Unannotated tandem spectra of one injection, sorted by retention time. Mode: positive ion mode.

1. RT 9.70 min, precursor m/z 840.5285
146.981 / 39, 184.074 / 24, 227.133 / 4, 577.524 / 13, 578.499 / 4, 578.527 / 4, 599.504 / 27, 600.505 / 18, 723.454 / 27, 723.493 / 40
724.491 / 13, 780.561 / 4, 782.416 / 6, 782.563 / 100, 783.368 / 4, 783.563 / 49, 784.515 / 5, 784.577 / 10, 828.357 / 7, 837.491 / 4
837.666 / 4, 840.522 / 11

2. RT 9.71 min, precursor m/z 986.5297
146.984 / 19, 164.994 / 3, 226.955 / 8, 421.232 / 5, 577.525 / 6, 589.463 / 2, 599.502 / 22, 600.503 / 10, 721.466 / 3, 723.495 / 39
724.495 / 13, 780.556 / 6, 781.535 / 2, 782.289 / 2, 782.570 / 100, 783.357 / 3, 783.399 / 4, 783.559 / 43, 784.580 / 11, 785.576 / 3
850.557 / 8, 851.581 / 3

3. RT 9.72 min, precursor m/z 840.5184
146.981 / 44, 183.104 / 4, 184.073 / 18, 199.087 / 5, 213.110 / 5, 226.951 / 9, 526.325 / 5, 577.512 / 14, 578.529 / 5, 599.500 / 41
600.498 / 19, 723.492 / 54, 724.496 / 24, 725.501 / 5, 782.398 / 5, 782.433 / 6, 782.566 / 100, 783.453 / 8, 783.567 / 40, 784.581 / 10
837.352 / 6, 840.528 / 14

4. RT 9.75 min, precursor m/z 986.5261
146.981 / 16, 216.916 / 2, 421.228 / 4, 422.235 / 2, 441.227 / 2, 577.520 / 6, 578.504 / 3, 597.476 / 2, 599.489 / 8, 600.507 / 6
723.373 / 2, 723.499 / 28, 724.495 / 10, 725.495 / 5, 756.554 / 4, 782.566 / 100, 783.565 / 53, 784.492 / 4, 784.574 / 9, 785.574 / 3
850.550 / 9, 851.564 / 3

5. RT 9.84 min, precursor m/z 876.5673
146.982 / 62, 158.964 / 14, 184.068 / 20, 213.146 / 44, 603.531 / 20, 625.514 / 51, 627.527 / 25, 685.429 / 22, 686.438 / 15, 749.434 / 14
749.504 / 56, 750.521 / 17, 751.517 / 25, 752.523 / 15, 782.556 / 24, 783.576 / 16, 806.556 / 14, 808.499 / 18, 808.576 / 100, 809.529 / 18
809.594 / 44, 810.581 / 48

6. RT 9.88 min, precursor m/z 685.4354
685.436 / 100

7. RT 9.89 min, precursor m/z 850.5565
146.983 / 42, 147.989 / 2, 164.996 / 2, 185.113 / 4, 467.255 / 3, 526.324 / 3, 577.519 / 14, 578.529 / 10, 599.501 / 39, 600.503 / 13
601.494 / 3, 685.435 / 4, 723.496 / 46, 724.499 / 20, 725.482 / 4, 780.531 / 3, 781.545 / 2, 782.570 / 100, 783.572 / 40, 784.568 / 11
785.559 / 2, 850.552 / 2

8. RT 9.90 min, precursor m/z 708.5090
213.111 / 7, 226.953 / 9, 388.920 / 5, 439.201 / 18, 495.268 / 78, 496.267 / 24, 497.278 / 9, 542.833 / 5, 551.253 / 10, 551.320 / 75
552.288 / 14, 552.334 / 42, 553.319 / 10, 607.271 / 6, 607.397 / 100, 608.327 / 8, 608.398 / 40, 609.397 / 12, 663.461 / 50, 664.464 / 32
705.563 / 9, 706.493 / 8

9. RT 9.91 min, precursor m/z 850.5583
146.982 / 57, 164.996 / 3, 185.117 / 4, 467.252 / 3, 577.524 / 22, 578.491 / 4, 578.524 / 8, 599.501 / 49, 600.510 / 14, 601.508 / 5
685.439 / 5, 686.424 / 2, 723.494 / 55, 724.502 / 21, 725.505 / 5, 780.552 / 4, 781.553 / 3, 782.569 / 100, 783.572 / 49, 784.577 / 14
785.581 / 3, 848.587 / 2

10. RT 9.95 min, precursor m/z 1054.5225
146.980 / 10, 216.925 / 12, 218.923 / 4, 226.947 / 10, 352.898 / 7, 421.237 / 4, 588.526 / 8, 599.469 / 4, 599.505 / 8, 600.516 / 4
723.417 / 5, 723.492 / 21, 724.442 / 5, 724.486 / 9, 782.458 / 14, 782.565 / 100, 783.455 / 6, 783.572 / 52, 784.549 / 12, 784.581 / 15
810.590 / 4, 850.556 / 7

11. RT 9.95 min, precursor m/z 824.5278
146.983 / 61, 163.101 / 6, 343.218 / 7, 551.494 / 26, 552.477 / 6, 552.511 / 12, 573.436 / 12, 573.485 / 29, 574.481 / 9, 588.540 / 18
589.525 / 7, 685.333 / 6, 685.423 / 31, 686.430 / 25, 687.443 / 12, 697.466 / 31, 698.486 / 12, 756.415 / 6, 756.551 / 100, 757.550 / 39
758.568 / 8, 822.504 / 7

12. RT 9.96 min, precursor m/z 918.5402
146.981 / 39, 158.968 / 5, 164.994 / 3, 216.923 / 5, 226.952 / 8, 257.128 / 6, 421.196 / 3, 421.233 / 3, 577.526 / 13, 578.524 / 5
588.524 / 4, 599.494 / 34, 600.511 / 9, 723.292 / 3, 723.494 / 49, 724.501 / 24, 725.501 / 5, 782.379 / 5, 782.564 / 100, 783.567 / 47
784.572 / 16, 785.535 / 3

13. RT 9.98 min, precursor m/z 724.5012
551.327 / 1, 588.529 / 18, 589.540 / 8, 590.531 / 1, 683.436 / 1, 685.201 / 2, 685.434 / 100, 686.435 / 32, 687.376 / 1, 687.443 / 7

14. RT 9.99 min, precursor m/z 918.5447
146.982 / 46, 164.993 / 3, 216.927 / 7, 226.948 / 7, 421.232 / 5, 422.234 / 3, 577.520 / 15, 578.520 / 7, 599.502 / 31, 600.504 / 16
601.501 / 4, 723.382 / 6, 723.491 / 44, 724.496 / 19, 725.482 / 6, 780.559 / 3, 782.389 / 4, 782.562 / 100, 783.453 / 6, 783.569 / 49
784.569 / 16, 850.541 / 4

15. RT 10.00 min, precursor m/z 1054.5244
146.981 / 21, 216.927 / 5, 226.925 / 4, 226.952 / 10, 352.893 / 4, 421.240 / 3, 526.316 / 4, 577.524 / 4, 589.523 / 3, 599.502 / 13
600.506 / 4, 723.494 / 24, 724.493 / 13, 725.519 / 4, 780.474 / 5, 780.550 / 4, 782.375 / 4, 782.569 / 100, 783.575 / 60, 784.563 / 12
785.579 / 6, 850.561 / 6

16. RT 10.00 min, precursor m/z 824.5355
146.982 / 51, 184.076 / 10, 301.165 / 8, 519.430 / 8, 551.503 / 26, 573.395 / 9, 573.473 / 31, 574.446 / 10, 574.488 / 9, 588.533 / 9
645.427 / 7, 685.431 / 13, 686.451 / 8, 695.468 / 7, 697.387 / 8, 697.482 / 48, 698.464 / 18, 756.484 / 32, 756.557 / 100, 757.548 / 50
758.537 / 11, 822.460 / 7

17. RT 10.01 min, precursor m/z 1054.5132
146.981 / 26, 158.965 / 4, 216.926 / 4, 239.088 / 4, 355.068 / 4, 362.923 / 5, 577.453 / 4, 577.523 / 7, 599.501 / 11, 600.502 / 10
723.383 / 5, 723.468 / 24, 724.497 / 9, 725.505 / 6, 756.563 / 4, 780.565 / 3, 782.332 / 5, 782.566 / 100, 783.568 / 43, 784.581 / 12
850.557 / 5, 852.554 / 5

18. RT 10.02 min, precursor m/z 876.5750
146.983 / 54, 216.928 / 10, 226.949 / 14, 603.540 / 14, 605.548 / 15, 625.521 / 37, 626.528 / 19, 627.537 / 25, 724.453 / 11, 749.508 / 32
750.520 / 24, 751.524 / 26, 752.535 / 12, 782.573 / 21, 808.492 / 20, 808.584 / 100, 809.507 / 12, 809.575 / 34, 810.569 / 40, 811.546 / 12
811.611 / 13, 873.579 / 10

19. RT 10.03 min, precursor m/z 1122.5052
146.982 / 10, 158.965 / 4, 226.955 / 16, 577.490 / 5, 599.493 / 6, 723.380 / 4, 723.499 / 19, 724.500 / 8, 756.499 / 4, 756.545 / 4
757.547 / 3, 780.581 / 5, 782.279 / 4, 782.569 / 100, 783.398 / 5, 783.487 / 8, 783.563 / 44, 784.560 / 8, 785.589 / 5, 808.595 / 3
850.546 / 15, 851.559 / 6

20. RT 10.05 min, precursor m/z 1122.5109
146.979 / 17, 226.951 / 17, 362.929 / 4, 420.891 / 7, 578.491 / 4, 599.495 / 7, 600.491 / 7, 603.463 / 4, 723.491 / 16, 724.466 / 14
756.564 / 5, 757.562 / 5, 780.496 / 4, 782.436 / 7, 782.567 / 100, 783.562 / 66, 784.547 / 15, 784.585 / 14, 808.592 / 5, 809.615 / 4
850.512 / 5, 851.555 / 7

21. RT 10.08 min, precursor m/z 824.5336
135.000 / 8, 146.982 / 73, 184.078 / 7, 226.949 / 21, 422.244 / 9, 441.248 / 7, 551.464 / 11, 551.510 / 15, 552.508 / 14, 573.377 / 10
573.482 / 29, 574.446 / 8, 574.487 / 21, 685.431 / 11, 686.421 / 8, 697.478 / 49, 698.488 / 25, 756.551 / 100, 757.489 / 18, 757.549 / 32
758.549 / 9, 822.639 / 13

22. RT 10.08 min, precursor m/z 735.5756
183.962 / 1, 184.008 / 2, 184.074 / 100, 185.077 / 9, 186.073 / 2, 226.950 / 3, 244.983 / 1, 270.960 / 1, 283.690 / 1, 292.190 / 1
377.195 / 1, 431.266 / 1, 462.270 / 1, 519.436 / 1, 632.516 / 1, 667.446 / 1, 732.493 / 3, 732.566 / 2, 733.417 / 1, 733.490 / 2
733.580 / 3, 735.576 / 12

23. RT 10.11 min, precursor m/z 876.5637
146.981 / 65, 188.018 / 13, 193.144 / 12, 226.948 / 17, 265.254 / 12, 603.537 / 12, 625.515 / 32, 627.529 / 17, 723.504 / 16, 749.391 / 13
749.511 / 44, 750.453 / 12, 750.511 / 21, 751.517 / 20, 752.539 / 12, 782.568 / 17, 783.557 / 13, 808.468 / 13, 808.582 / 100, 809.589 / 49
810.592 / 53, 811.591 / 14

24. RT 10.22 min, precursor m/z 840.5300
146.982 / 57, 158.966 / 9, 164.988 / 11, 184.072 / 18, 226.950 / 33, 241.150 / 10, 362.931 / 26, 430.910 / 14, 577.534 / 19, 599.504 / 33
600.464 / 16, 600.519 / 13, 723.421 / 13, 723.500 / 49, 724.515 / 18, 782.418 / 9, 782.462 / 17, 782.553 / 100, 783.508 / 17, 783.572 / 59
784.545 / 14, 840.540 / 16

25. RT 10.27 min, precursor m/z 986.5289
146.983 / 23, 164.993 / 3, 226.951 / 4, 421.210 / 5, 577.518 / 5, 599.447 / 2, 599.500 / 14, 600.503 / 7, 721.470 / 2, 723.496 / 23
724.498 / 13, 726.504 / 2, 780.536 / 5, 781.532 / 3, 782.333 / 4, 782.400 / 5, 782.568 / 100, 783.566 / 41, 784.570 / 8, 785.590 / 4
850.559 / 6, 851.541 / 3

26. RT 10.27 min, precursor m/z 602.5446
135.001 / 20, 214.109 / 6, 226.946 / 9, 263.177 / 6, 270.972 / 16, 279.095 / 6, 465.216 / 6, 489.306 / 9, 502.468 / 7, 503.432 / 9
533.486 / 10, 599.517 / 10, 600.485 / 9, 600.536 / 10, 600.572 / 10, 602.543 / 100

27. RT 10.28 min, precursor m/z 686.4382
167.080 / 7, 181.088 / 7, 200.953 / 8, 216.924 / 14, 226.940 / 8, 230.126 / 8, 255.153 / 7, 328.178 / 7, 349.197 / 8, 372.215 / 8
557.453 / 9, 581.431 / 7, 615.478 / 12, 616.547 / 8, 683.546 / 16, 683.579 / 13, 684.491 / 7, 684.584 / 16, 686.441 / 100

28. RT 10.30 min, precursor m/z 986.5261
146.981 / 16, 226.948 / 5, 270.978 / 4, 421.234 / 6, 577.510 / 5, 599.501 / 16, 600.443 / 3, 600.500 / 5, 723.490 / 23, 724.498 / 13
725.462 / 4, 725.511 / 3, 780.500 / 3, 781.543 / 4, 782.571 / 100, 783.411 / 5, 783.568 / 54, 784.479 / 3, 784.570 / 16, 785.554 / 5
850.555 / 7, 851.570 / 2

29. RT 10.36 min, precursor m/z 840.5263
146.980 / 56, 158.966 / 11, 184.073 / 30, 226.952 / 59, 294.941 / 11, 362.929 / 16, 430.900 / 12, 577.520 / 16, 578.517 / 13, 599.501 / 62
600.514 / 38, 650.382 / 8, 723.500 / 73, 724.489 / 21, 782.458 / 12, 782.571 / 100, 783.510 / 14, 783.570 / 48, 784.539 / 7, 784.578 / 13
838.557 / 9, 840.515 / 9

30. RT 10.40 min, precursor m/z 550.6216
135.002 / 5, 296.345 / 3, 298.350 / 6, 299.331 / 3, 437.441 / 2, 464.490 / 3, 547.456 / 4, 547.498 / 3, 548.470 / 8, 550.626 / 100

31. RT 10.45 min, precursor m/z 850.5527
146.982 / 60, 164.993 / 4, 226.944 / 2, 239.238 / 2, 467.249 / 3, 577.516 / 19, 578.508 / 8, 579.516 / 3, 599.500 / 48, 600.503 / 24
601.495 / 5, 721.481 / 3, 723.490 / 58, 724.372 / 2, 724.498 / 23, 725.496 / 8, 780.561 / 2, 782.420 / 6, 782.564 / 100, 783.568 / 44
784.570 / 12, 785.582 / 3

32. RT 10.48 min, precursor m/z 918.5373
146.981 / 59, 164.993 / 4, 216.924 / 3, 226.949 / 9, 239.240 / 3, 421.212 / 2, 577.515 / 15, 578.529 / 8, 597.481 / 5, 599.496 / 33
600.502 / 14, 601.489 / 3, 723.490 / 48, 724.486 / 16, 725.502 / 4, 780.555 / 6, 782.363 / 3, 782.408 / 5, 782.564 / 100, 783.414 / 4
783.569 / 43, 784.570 / 11

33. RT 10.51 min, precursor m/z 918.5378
146.982 / 56, 164.999 / 5, 226.951 / 6, 467.259 / 6, 577.516 / 20, 578.474 / 4, 578.520 / 8, 579.524 / 3, 599.381 / 3, 599.492 / 31
600.501 / 20, 601.503 / 6, 723.495 / 48, 724.505 / 20, 725.497 / 6, 726.499 / 3, 780.560 / 4, 782.566 / 100, 783.566 / 51, 784.443 / 3
784.567 / 13, 785.607 / 3

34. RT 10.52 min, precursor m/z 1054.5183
146.981 / 11, 226.949 / 12, 577.500 / 5, 599.422 / 6, 599.502 / 11, 600.498 / 5, 723.487 / 28, 724.453 / 3, 724.496 / 14, 725.497 / 6
780.503 / 3, 781.573 / 4, 782.354 / 3, 782.563 / 100, 783.395 / 4, 783.567 / 50, 784.576 / 12, 785.582 / 3, 809.606 / 3, 810.573 / 3
850.556 / 9, 851.564 / 5

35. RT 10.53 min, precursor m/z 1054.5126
146.980 / 21, 158.960 / 5, 164.992 / 7, 226.949 / 8, 599.491 / 12, 600.302 / 3, 600.491 / 4, 723.347 / 3, 723.472 / 19, 724.496 / 11
780.554 / 5, 781.540 / 3, 782.566 / 100, 783.230 / 3, 783.383 / 4, 783.444 / 6, 783.569 / 51, 784.577 / 16, 850.519 / 4, 850.562 / 6
851.479 / 3, 851.562 / 5

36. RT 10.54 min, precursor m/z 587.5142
124.117 / 38, 135.004 / 48, 167.067 / 36, 177.006 / 52, 226.922 / 45, 250.795 / 40, 474.431 / 39, 549.421 / 35, 585.455 / 100, 585.490 / 98
585.533 / 89

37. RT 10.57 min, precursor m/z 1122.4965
146.980 / 14, 226.947 / 8, 270.982 / 8, 362.916 / 6, 430.893 / 4, 599.492 / 7, 723.375 / 4, 723.429 / 6, 723.485 / 11, 724.487 / 10
756.508 / 5, 756.568 / 6, 780.492 / 4, 782.416 / 11, 782.562 / 100, 783.565 / 50, 784.569 / 15, 785.564 / 6, 808.574 / 6, 850.479 / 15
850.560 / 13, 851.551 / 12

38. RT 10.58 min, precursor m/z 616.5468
167.061 / 38, 195.066 / 28, 218.913 / 45, 236.233 / 33, 251.127 / 28, 252.270 / 35, 264.267 / 57, 317.241 / 26, 355.214 / 29, 417.236 / 28
462.359 / 28, 503.439 / 30, 529.464 / 35, 533.442 / 30, 545.497 / 26, 546.487 / 43, 613.553 / 62, 614.514 / 89, 614.576 / 100

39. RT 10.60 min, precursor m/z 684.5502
135.122 / 2, 161.095 / 2, 202.078 / 2, 211.134 / 3, 213.096 / 2, 216.919 / 2, 279.169 / 2, 301.158 / 2, 399.289 / 2, 489.284 / 2
489.318 / 2, 494.303 / 2, 547.366 / 2, 616.559 / 100, 616.700 / 2, 617.374 / 2, 617.563 / 46, 618.565 / 8, 621.118 / 2, 681.529 / 2
681.595 / 5, 682.575 / 2

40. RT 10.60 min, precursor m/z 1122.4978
146.980 / 9, 158.962 / 9, 226.955 / 25, 270.974 / 4, 294.863 / 4, 294.944 / 8, 298.002 / 4, 362.925 / 7, 616.555 / 4, 723.349 / 4
723.503 / 10, 724.488 / 10, 782.562 / 100, 783.441 / 6, 783.565 / 34, 784.486 / 6, 784.571 / 14, 785.573 / 6, 808.474 / 4, 810.609 / 4
850.538 / 15, 851.540 / 7

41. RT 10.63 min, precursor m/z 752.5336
125.061 / 2, 146.982 / 18, 164.991 / 2, 184.068 / 2, 239.238 / 2, 257.135 / 3, 551.502 / 5, 573.444 / 3, 573.489 / 7, 615.504 / 2
616.362 / 2, 616.558 / 100, 617.455 / 6, 617.566 / 58, 618.569 / 11, 619.559 / 2, 686.565 / 2, 697.469 / 5, 698.497 / 2, 709.382 / 3
710.409 / 2, 711.367 / 2

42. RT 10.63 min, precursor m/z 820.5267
146.962 / 10, 146.981 / 20, 158.965 / 81, 184.079 / 7, 226.950 / 100, 227.948 / 6, 270.978 / 7, 294.940 / 6, 321.134 / 8, 421.127 / 6
421.224 / 38, 422.232 / 28, 423.227 / 5, 551.510 / 9, 573.469 / 9, 616.557 / 47, 617.556 / 15, 697.381 / 7, 697.450 / 24, 756.546 / 42
757.566 / 10, 818.632 / 6

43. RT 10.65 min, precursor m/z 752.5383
146.980 / 13, 184.066 / 3, 213.110 / 2, 496.298 / 2, 551.499 / 5, 573.484 / 11, 616.371 / 3, 616.461 / 8, 616.560 / 100, 617.350 / 2
617.567 / 46, 618.492 / 2, 618.561 / 12, 619.577 / 2, 697.419 / 3, 697.460 / 4, 697.494 / 5, 709.376 / 8, 710.358 / 4, 710.398 / 4
711.371 / 8, 712.359 / 2

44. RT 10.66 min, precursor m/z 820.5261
146.982 / 54, 158.962 / 100, 184.077 / 10, 226.948 / 87, 243.932 / 7, 287.139 / 7, 321.122 / 7, 343.208 / 8, 421.231 / 69, 422.230 / 19
551.494 / 9, 573.480 / 11, 599.489 / 9, 616.567 / 63, 617.532 / 20, 617.568 / 32, 686.664 / 7, 697.473 / 13, 723.488 / 7, 756.562 / 33
757.539 / 7, 817.478 / 8

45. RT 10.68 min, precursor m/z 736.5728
104.113 / 2, 125.001 / 2, 153.075 / 2, 158.936 / 2, 184.074 / 100, 185.069 / 6, 186.076 / 4, 226.953 / 3, 577.348 / 2, 647.488 / 2
668.405 / 2, 668.598 / 60, 669.463 / 3, 669.594 / 28, 670.603 / 8, 671.581 / 2, 673.499 / 2, 733.551 / 3, 733.601 / 4, 734.490 / 2
734.564 / 4, 734.691 / 2

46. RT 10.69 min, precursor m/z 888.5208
134.999 / 4, 146.979 / 11, 158.965 / 28, 181.089 / 3, 226.951 / 100, 227.954 / 6, 294.928 / 6, 436.302 / 3, 551.485 / 3, 573.482 / 6
616.519 / 7, 616.564 / 11, 617.581 / 9, 668.579 / 4, 697.480 / 8, 756.564 / 14, 757.559 / 4, 782.537 / 7, 782.583 / 6, 783.467 / 5
783.540 / 5, 783.575 / 6

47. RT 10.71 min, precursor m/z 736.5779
135.011 / 2, 158.966 / 3, 177.123 / 2, 184.073 / 100, 185.076 / 6, 211.130 / 2, 226.954 / 4, 239.124 / 2, 260.948 / 2, 266.185 / 2
463.394 / 2, 573.532 / 2, 668.500 / 6, 668.593 / 66, 669.469 / 3, 669.604 / 21, 670.515 / 2, 670.553 / 3, 670.597 / 5, 733.554 / 3
734.528 / 3, 736.587 / 3

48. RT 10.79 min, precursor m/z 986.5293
146.979 / 27, 164.987 / 5, 226.949 / 7, 421.202 / 4, 421.231 / 5, 577.491 / 7, 599.497 / 20, 600.497 / 11, 723.492 / 28, 724.502 / 12
725.495 / 3, 780.551 / 4, 781.584 / 3, 782.401 / 5, 782.564 / 100, 783.479 / 15, 783.565 / 50, 784.477 / 5, 784.568 / 15, 785.533 / 4
850.487 / 3, 850.568 / 5

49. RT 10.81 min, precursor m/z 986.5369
146.981 / 14, 226.950 / 5, 421.231 / 7, 577.483 / 4, 599.423 / 4, 599.504 / 14, 600.449 / 4, 600.502 / 7, 723.386 / 3, 723.497 / 23
724.505 / 16, 725.491 / 3, 780.549 / 5, 781.549 / 5, 782.573 / 100, 783.419 / 4, 783.571 / 46, 784.582 / 17, 785.585 / 5, 850.516 / 5
850.565 / 5, 851.461 / 4

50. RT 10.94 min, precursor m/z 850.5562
146.982 / 74, 164.992 / 4, 226.951 / 3, 239.237 / 3, 467.238 / 4, 577.523 / 22, 578.466 / 3, 578.525 / 9, 599.499 / 45, 600.502 / 20
601.508 / 4, 723.353 / 4, 723.495 / 53, 724.501 / 22, 725.498 / 6, 780.539 / 3, 781.541 / 3, 782.372 / 4, 782.570 / 100, 783.569 / 38
784.589 / 12, 785.581 / 3

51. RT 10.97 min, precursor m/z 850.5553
146.982 / 86, 164.993 / 4, 441.233 / 3, 467.255 / 6, 526.333 / 3, 577.400 / 3, 577.521 / 24, 578.525 / 9, 597.486 / 4, 599.500 / 45
600.504 / 20, 601.457 / 3, 601.493 / 3, 723.494 / 51, 724.491 / 19, 725.499 / 6, 780.555 / 4, 781.569 / 2, 782.386 / 3, 782.570 / 100
783.567 / 38, 784.578 / 12

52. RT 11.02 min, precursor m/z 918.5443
146.981 / 68, 164.984 / 4, 226.949 / 4, 265.254 / 3, 577.450 / 7, 577.520 / 16, 578.521 / 9, 597.477 / 3, 599.372 / 3, 599.500 / 46
600.507 / 13, 723.360 / 4, 723.494 / 53, 724.496 / 24, 725.485 / 5, 780.529 / 3, 782.409 / 5, 782.568 / 100, 783.565 / 50, 784.580 / 12
850.674 / 5, 851.677 / 3

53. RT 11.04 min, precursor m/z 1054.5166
146.981 / 17, 158.971 / 7, 226.953 / 18, 241.026 / 3, 421.223 / 3, 577.512 / 8, 599.486 / 10, 599.520 / 10, 600.504 / 8, 723.486 / 23
724.459 / 5, 724.510 / 8, 780.565 / 5, 782.378 / 6, 782.567 / 100, 783.571 / 45, 784.577 / 11, 785.557 / 3, 808.584 / 4, 850.553 / 6
851.552 / 3, 918.555 / 3

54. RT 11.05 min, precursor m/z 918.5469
146.983 / 45, 164.990 / 5, 226.956 / 5, 467.252 / 4, 577.517 / 12, 578.492 / 4, 578.535 / 6, 599.503 / 36, 600.507 / 14, 601.511 / 4
723.497 / 39, 724.425 / 6, 724.497 / 20, 725.503 / 6, 780.559 / 4, 782.391 / 4, 782.566 / 100, 783.423 / 3, 783.575 / 41, 784.512 / 5
784.575 / 11, 850.687 / 4

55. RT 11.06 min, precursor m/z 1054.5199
146.981 / 14, 158.963 / 3, 175.033 / 3, 226.951 / 14, 577.473 / 3, 577.521 / 4, 578.480 / 3, 599.505 / 11, 600.502 / 4, 723.422 / 6
723.499 / 22, 724.430 / 3, 724.498 / 11, 725.484 / 3, 756.571 / 2, 780.543 / 3, 782.565 / 100, 783.449 / 4, 783.569 / 50, 784.575 / 15
850.544 / 7, 851.559 / 3

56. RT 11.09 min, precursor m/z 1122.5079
146.979 / 8, 226.951 / 20, 474.945 / 6, 587.527 / 5, 599.396 / 5, 599.515 / 12, 600.449 / 5, 600.482 / 6, 723.412 / 5, 723.497 / 21
724.489 / 11, 756.529 / 5, 782.366 / 5, 782.446 / 13, 782.572 / 100, 783.473 / 15, 783.573 / 55, 784.572 / 22, 785.499 / 6, 850.545 / 13
851.560 / 9, 852.563 / 7

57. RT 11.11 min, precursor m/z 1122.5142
146.977 / 4, 158.964 / 4, 226.955 / 15, 312.049 / 3, 599.432 / 5, 599.494 / 5, 600.491 / 4, 723.492 / 10, 724.466 / 6, 781.729 / 4
782.387 / 7, 782.449 / 10, 782.563 / 100, 783.427 / 6, 783.571 / 34, 784.577 / 13, 808.342 / 4, 850.414 / 6, 850.549 / 15, 851.514 / 3
851.564 / 5, 918.502 / 4

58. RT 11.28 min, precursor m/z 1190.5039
146.983 / 9, 226.952 / 16, 270.977 / 9, 362.933 / 8, 577.517 / 6, 723.455 / 6, 723.485 / 8, 724.449 / 6, 756.558 / 7, 757.559 / 5
780.549 / 6, 782.407 / 6, 782.567 / 100, 783.400 / 6, 783.479 / 15, 783.566 / 33, 784.575 / 6, 808.586 / 7, 809.577 / 8, 850.525 / 11
850.567 / 17, 851.557 / 9

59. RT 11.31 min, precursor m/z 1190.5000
158.955 / 8, 164.997 / 5, 226.906 / 9, 326.942 / 5, 362.919 / 10, 422.877 / 5, 498.910 / 5, 600.494 / 12, 723.489 / 12, 724.501 / 9
756.552 / 10, 758.555 / 8, 782.568 / 100, 783.561 / 33, 784.501 / 7, 784.549 / 8, 786.999 / 5, 808.578 / 7, 811.612 / 6, 850.457 / 7
850.548 / 18, 851.543 / 18

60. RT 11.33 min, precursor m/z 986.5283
146.981 / 20, 147.988 / 4, 226.957 / 3, 270.983 / 3, 421.234 / 2, 577.438 / 3, 577.516 / 9, 578.520 / 3, 599.494 / 14, 600.504 / 7
723.421 / 7, 723.481 / 16, 724.493 / 18, 780.546 / 4, 782.388 / 4, 782.566 / 100, 783.569 / 48, 784.460 / 2, 784.563 / 11, 785.598 / 4
850.564 / 7, 851.523 / 4

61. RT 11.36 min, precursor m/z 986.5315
146.957 / 3, 146.981 / 21, 226.954 / 8, 421.233 / 5, 577.483 / 3, 577.536 / 7, 599.503 / 19, 600.503 / 7, 723.485 / 36, 724.493 / 12
725.507 / 3, 756.569 / 5, 782.280 / 4, 782.569 / 100, 783.362 / 3, 783.448 / 5, 783.563 / 55, 784.585 / 12, 785.540 / 3, 785.582 / 6
850.553 / 6, 851.545 / 7

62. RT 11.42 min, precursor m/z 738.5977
134.990 / 1, 184.074 / 27, 185.079 / 4, 226.951 / 2, 233.176 / 1, 270.980 / 1, 343.190 / 1, 362.928 / 1, 422.204 / 1, 461.275 / 1
670.437 / 3, 670.609 / 100, 671.420 / 2, 671.610 / 43, 672.490 / 3, 672.587 / 13, 673.558 / 1, 673.617 / 2, 674.600 / 2, 735.539 / 2
735.589 / 3, 736.499 / 1

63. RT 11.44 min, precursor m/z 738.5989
184.071 / 9, 185.076 / 1, 670.357 / 2, 670.612 / 100, 671.369 / 1, 671.431 / 1, 671.612 / 47, 672.612 / 13, 673.606 / 1, 674.610 / 1

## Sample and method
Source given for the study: animalia
Acquired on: maXis
Preparation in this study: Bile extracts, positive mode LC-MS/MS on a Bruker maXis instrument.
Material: bile
Method: positive mode LC-MS/MS, maXis
Title: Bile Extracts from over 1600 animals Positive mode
